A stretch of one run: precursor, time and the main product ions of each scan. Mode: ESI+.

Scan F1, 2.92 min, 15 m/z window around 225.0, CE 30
224.9273:80 224.1279:100 222.1120:22 217.0650:35 211.0050:57 196.9327:30 192.9618:29 192.9106:23 174.9888:24 172.9895:27 165.0543:42 141.0001:29 121.0649:33 95.0485:30 93.0692:65 90.9471:59 84.9591:48 72.9368:57

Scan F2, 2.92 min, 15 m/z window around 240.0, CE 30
236.8780:11 229.0153:11 226.8934:100 225.8988:6 224.9270:19 224.8981:12 218.8678:8 215.9011:9 208.8828:26 197.8902:7 180.8879:12 123.1168:10 99.0557:6 90.9481:11 81.0704:11 72.9378:13 58.0659:45 55.9351:7

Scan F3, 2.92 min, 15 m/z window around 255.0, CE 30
251.1269:8 248.0289:15 247.0261:100 236.8781:7 229.0156:15 226.8943:7 224.9273:15 220.8835:9 218.8681:21 196.9566:26 178.9459:15 152.9667:8 150.9510:15 134.9559:10 90.9481:21 72.9377:18 55.9351:11 51.9407:23

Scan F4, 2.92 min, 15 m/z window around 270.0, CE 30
264.9126:21 247.0258:33 236.8782:37 232.0697:25 230.0730:76 226.8936:61 225.8847:18 219.8750:41 218.8683:100 208.8831:30 180.8878:19 90.9482:18 84.9602:64 81.0704:18 72.9378:22 57.0707:19 55.9351:20 51.9407:53

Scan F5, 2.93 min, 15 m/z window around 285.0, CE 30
285.0545:50 283.2628:43 274.9113:38 271.0387:70 266.9953:65 265.9984:45 264.9998:84 255.0452:45 236.8783:34 226.8934:82 220.8843:36 219.8729:36 218.8683:100 208.8836:41 164.0468:37 89.0602:35 72.9377:40 51.9408:53

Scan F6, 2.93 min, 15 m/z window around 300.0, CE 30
292.9734:15 282.9891:15 267.9974:23 266.9948:100 264.9794:15 251.9713:11 248.9841:36 242.9950:8 241.0011:8 240.9793:21 226.9636:9 226.8933:11 224.9842:15 222.9690:10 218.8685:14 193.0493:19 119.0493:10 72.9378:11

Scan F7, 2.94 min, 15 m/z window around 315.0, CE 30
313.1481:47 310.9845:67 302.9536:27 300.9558:78 292.9733:31 271.0400:21 266.9949:100 256.0905:30 248.9837:39 240.9798:21 238.0198:20 226.8932:24 218.8677:23 193.0484:29 164.0466:45 84.9601:36 72.9378:21 51.9408:31

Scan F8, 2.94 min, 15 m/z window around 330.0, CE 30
328.2378:33 310.9845:47 307.9948:11 306.9894:21 292.9738:27 282.9890:15 266.9948:50 264.9788:11 248.9837:17 193.0493:15 183.0999:15 182.0963:100 167.0728:28 164.0466:23 147.1489:23 136.0615:16 93.0369:14 72.0814:22

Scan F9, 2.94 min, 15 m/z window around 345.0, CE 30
342.2623:33 330.3251:31 329.3233:93 249.1021:40 221.1073:15 180.0809:19 105.0737:24 97.1016:16 93.0370:100 91.0579:69 86.0970:17 83.0861:19 79.0215:22 77.0424:68 75.0266:34 61.0112:20 58.0659:36 51.9408:21

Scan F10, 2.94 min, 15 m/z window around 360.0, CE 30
352.9883:21 351.9875:36 347.0779:27 306.9912:28 302.9528:43 300.9561:100 254.8890:17 226.8933:34 208.8835:18 193.0494:19 192.0413:21 188.9249:19 186.9277:59 171.9041:21 164.0464:25 84.9602:27 72.9379:22 51.9407:25

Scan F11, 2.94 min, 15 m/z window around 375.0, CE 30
370.9885:27 310.9852:97 292.9737:42 282.9898:27 266.9942:100 226.8930:31 196.9563:81 193.0493:29 192.0434:22 178.9458:54 168.9623:28 152.9663:43 150.9510:50 134.9565:33 84.9601:24 72.9378:29 72.0815:23 51.9407:34

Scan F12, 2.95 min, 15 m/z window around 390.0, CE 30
390.1556:4 309.0628:4 282.9907:6 218.0719:10 217.0682:100 217.0468:5 216.0681:7 199.0575:30 193.0500:10 167.0336:6 149.0232:45 86.0971:4 84.9601:4 72.9377:7 72.0814:5 71.0862:6 70.0656:4 57.0706:4

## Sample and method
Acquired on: Thermo Q Exactive Orbitrap
Study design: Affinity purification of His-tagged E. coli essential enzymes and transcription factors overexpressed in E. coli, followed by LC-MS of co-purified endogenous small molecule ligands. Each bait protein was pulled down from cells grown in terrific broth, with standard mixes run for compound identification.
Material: small molecule standard mixes
Method: positive ion mode, C18 reversed phase
Run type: standard
This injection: chromatography: Reversed phase; Thermo Hypersil GOLD aQ C18 (100 x 2.1mm,1.9um); pulldowngroup: standards
Title: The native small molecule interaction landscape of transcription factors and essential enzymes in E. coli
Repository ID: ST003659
